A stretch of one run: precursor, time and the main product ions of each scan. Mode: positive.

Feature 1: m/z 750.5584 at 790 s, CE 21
88.1120 999
750.5582 594

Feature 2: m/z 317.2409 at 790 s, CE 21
102.1277 999
299.1622 149
238.0372 103
60.9962 100
244.2232 98
297.9577 97
169.8505 97

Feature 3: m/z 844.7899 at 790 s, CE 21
844.7825 999
193.8245 114
470.1946 99
742.6543 98
260.0155 97
275.7393 94
220.9771 92
160.9102 91

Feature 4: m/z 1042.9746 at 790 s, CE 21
1042.9753 999
516.9603 105
413.3010 104
1000.1110 101
572.3359 90
141.0739 80
158.9638 80

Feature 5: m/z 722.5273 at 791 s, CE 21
722.5261 999
607.3908 337
663.4536 316
551.3282 227
495.2649 101
200.9908 30
177.1013 29
102.1228 25
364.0065 25

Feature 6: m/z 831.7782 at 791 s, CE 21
355.0707 999
299.0618 577
831.7858 229
239.0949 221
416.9767 209
573.9999 209
89.0866 208

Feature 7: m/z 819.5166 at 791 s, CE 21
156.1384 999
174.8194 838
760.7916 828
230.2567 820
744.1049 815

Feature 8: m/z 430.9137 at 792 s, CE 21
158.9640 999
430.9145 216
64.9775 95
60.0808 83
149.1225 32
56.9651 30
118.9548 30
267.2487 29
302.1644 27

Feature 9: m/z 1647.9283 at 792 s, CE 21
900.7727 999
1264.7388 952
334.2948 911
533.0273 896
728.5074 848
1016.7216 840
233.7827 839
198.6054 831
451.2386 815
700.4362 802
396.0743 781
419.6565 753
183.2695 719
164.1228 699
367.1251 685

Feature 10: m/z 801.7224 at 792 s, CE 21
139.1231 999
204.1955 569
131.8792 497
110.9670 487
292.7230 483

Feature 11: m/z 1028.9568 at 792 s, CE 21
1028.9502 999
174.1512 192
756.7911 187
111.0565 186
268.9199 182
687.9952 180
973.4199 180
160.0266 172

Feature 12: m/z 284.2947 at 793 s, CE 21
284.2946 999
284.0558 13

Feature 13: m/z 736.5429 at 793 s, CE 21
736.5420 999
663.4509 165
607.3914 140
551.3281 132
495.2654 45
202.0599 35
224.2444 32
355.1772 29
484.2640 28
417.1345 28
255.8988 27
227.8628 27
224.9906 27

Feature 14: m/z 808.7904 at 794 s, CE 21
102.1277 999
808.7927 63
365.7697 47
295.7085 44
430.6559 42
85.1012 42
234.0300 40
371.1398 39
549.8809 38
116.0714 37

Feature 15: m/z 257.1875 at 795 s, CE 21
257.1876 999
195.0125 29
109.1316 13
194.0094 13
125.1071 13
102.0166 12
196.0045 12
163.8342 12
222.7655 12
182.0390 11
159.2016 11
150.0797 11
162.8317 9

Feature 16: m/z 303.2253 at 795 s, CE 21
102.1276 999
88.1120 116
82.1189 69

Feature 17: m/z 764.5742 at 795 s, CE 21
102.1277 999
764.5739 312

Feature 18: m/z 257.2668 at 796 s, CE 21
257.2669 999
195.0130 20
244.0560 8

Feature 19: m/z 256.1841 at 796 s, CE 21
256.1839 999
194.0090 48
125.1070 8
157.0794 6

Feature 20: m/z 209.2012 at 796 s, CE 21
209.2010 999
149.0232 43
167.0340 5

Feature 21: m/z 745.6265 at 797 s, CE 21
745.6246 999
184.0734 186
449.9152 168
337.8540 163
659.5210 158
95.9425 152

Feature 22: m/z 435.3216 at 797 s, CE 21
435.3247 999
133.0539 374
171.0836 371
340.8036 283
181.2077 263

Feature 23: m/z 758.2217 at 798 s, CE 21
758.2207 999
299.0614 311
355.0693 157
415.0362 146
281.0511 125
429.0881 125
359.0278 123
503.1076 112
221.0848 92
341.0179 89
239.0948 67
225.0434 64
184.0732 56
149.0447 55
202.0898 50
167.0557 47
191.9265 33
467.4534 32
322.1112 30
191.1707 30
147.8135 30

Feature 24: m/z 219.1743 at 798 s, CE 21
219.1744 999
177.0908 28
180.0857 20

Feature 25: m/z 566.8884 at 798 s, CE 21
158.9642 999
282.2798 723
430.9139 664
310.3302 535
299.3060 468
327.3368 451
300.3089 433
328.3416 354
283.2829 349
311.3140 340
309.3260 305
281.2937 270
303.1816 248
64.9773 237
109.8883 234
132.9700 228
228.2701 222
63.0242 216
74.9052 206

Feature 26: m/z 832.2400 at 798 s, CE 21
832.2394 999
355.0696 578
299.0619 236
221.0845 128
281.0514 111
415.0372 88
170.1905 69
573.8115 68
122.9488 64
269.2935 61
98.0100 57
341.0202 57
286.8805 55

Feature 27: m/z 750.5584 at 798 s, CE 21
88.1120 999
750.5585 527
369.3517 150

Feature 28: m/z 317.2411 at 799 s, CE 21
102.1277 999
202.0888 159
60.0768 110
115.9428 105
58.0905 102
176.8167 95

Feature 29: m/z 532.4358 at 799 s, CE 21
142.1226 999
116.8588 404
229.0651 386
525.2106 380
482.4127 376
142.1298 370
338.7586 365
190.1816 362

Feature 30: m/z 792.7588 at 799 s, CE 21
792.7555 999
144.8435 813
165.0005 688
310.1214 679
569.1948 670
607.5614 648
163.9493 641
103.1316 608
221.0696 606
121.9241 590
198.0326 567

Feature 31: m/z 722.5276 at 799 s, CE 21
722.5272 999
663.4531 379
607.3898 342
551.3276 255
495.2651 91
459.0980 31
477.2155 30
265.9976 27
386.2893 25

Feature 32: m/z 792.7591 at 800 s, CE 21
121.1520 999
576.6227 985
174.1076 943
555.8693 908
369.8378 900
582.2465 855
89.9196 853

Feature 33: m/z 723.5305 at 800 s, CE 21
723.5316 999
664.4542 339
608.3950 240
552.3313 172
496.2654 92
495.2645 76
478.8268 57
111.0805 55
484.2047 55
345.9306 55
145.0937 53
96.9911 52
103.8714 49
187.8564 47

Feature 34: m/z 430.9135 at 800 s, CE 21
158.9640 999
430.9143 173
64.9774 164
60.0808 66
170.9582 35
338.2135 33
201.1940 31
105.1343 29
112.9014 28

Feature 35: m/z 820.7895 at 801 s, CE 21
88.1120 999
413.2655 193
820.7906 129
430.9106 104
586.2908 93
436.6833 92
162.9788 84
261.8045 82
254.8286 81
443.9780 80

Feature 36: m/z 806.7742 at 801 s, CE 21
414.2702 999
487.8635 864
415.2736 859
100.0048 644

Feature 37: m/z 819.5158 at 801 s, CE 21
156.1745 999
459.3983 693
338.2957 636
205.2440 622
417.4103 617

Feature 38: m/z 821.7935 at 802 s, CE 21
88.1122 999
114.9132 136
681.2568 135
420.4423 133
395.3206 121
395.2856 113

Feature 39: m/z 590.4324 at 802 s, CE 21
102.1277 999
590.4315 358
169.6757 183
86.1340 174
200.3428 157
74.3309 142
126.9059 142

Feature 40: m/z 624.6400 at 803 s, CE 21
88.1121 999
513.2540 223
566.5710 215
80.9479 160
593.7867 160
579.2479 145
89.1153 141
508.3636 131
98.0411 130
99.9807 127
105.0244 125
320.9832 121

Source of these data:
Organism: Homo sapiens; human cytomegalovirus
Acquired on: Thermo Orbitrap Exploris 240
Study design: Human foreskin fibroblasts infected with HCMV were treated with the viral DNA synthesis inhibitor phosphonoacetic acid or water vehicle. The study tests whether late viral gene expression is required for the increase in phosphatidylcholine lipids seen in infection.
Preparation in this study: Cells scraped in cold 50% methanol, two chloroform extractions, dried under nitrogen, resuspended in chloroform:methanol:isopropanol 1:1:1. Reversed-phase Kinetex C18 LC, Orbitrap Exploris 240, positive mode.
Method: positive mode, reversed phase C18
Time: 72 hours post infection
Treatment: HCMV infection with vehicle (water)
Material: cultured primary fibroblast cells
Strain: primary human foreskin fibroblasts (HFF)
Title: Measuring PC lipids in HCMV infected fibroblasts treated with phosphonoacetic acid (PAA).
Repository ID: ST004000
